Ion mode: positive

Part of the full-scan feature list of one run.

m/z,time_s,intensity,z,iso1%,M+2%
1055.099,290,3.2e1,-,-,-
996.988,290,2.7e1,-,-,-
367.006,290,2.6e1,-,-,-
413.970,290,2.6e1,-,-,-
305.027,290,2.4e1,-,-,-
323.071,290,1.0e2,-,-,-
392.040,290,1.0e2,-,-,-
603.056,290,7.8e1,-,-,-
1419.246,290,7.4e1,-,-,-
1070.168,290,7.0e1,-,-,-
327.065,290,6.4e1,-,-,-
364.063,290,6.3e1,-,-,-
771.092,290,6.3e1,-,-,-
748.085,290,5.6e1,-,-,-
417.965,290,5.4e1,-,-,-
1420.232,290,5.0e1,-,-,-
351.010,290,4.3e1,-,-,-
861.006,290,3.8e1,-,-,-
236.950,290,3.4e1,-,-,-
147.045,290,3.3e1,-,-,-
401.002,290,3.1e1,-,-,-
484.985,290,2.5e1,-,-,-
325.051,291,7.7e1,-,-,-
369.006,291,5.2e1,-,-,-
435.024,291,3.8e1,-,-,-
169.974,291,3.0e1,-,-,-
751.059,291,2.6e1,-,-,-
478.028,291,2.5e1,-,-,-
350.116,291,9.4e1,-,-,-
232.979,291,4.0e1,-,-,-
187.980,291,3.9e1,-,-,-
658.215,291,2.9e1,-,-,-
169.977,291,2.8e1,-,-,-
251.181,292,3.9e1,-,-,-
177.053,292,8.7e1,-,-,-
273.162,292,3.3e1,-,-,-
100.959,292,3.0e1,-,-,-
380.833,292,2.6e1,-,-,-
281.051,292,2.4e1,-,-,-
182.964,293,5.8e1,-,-,-
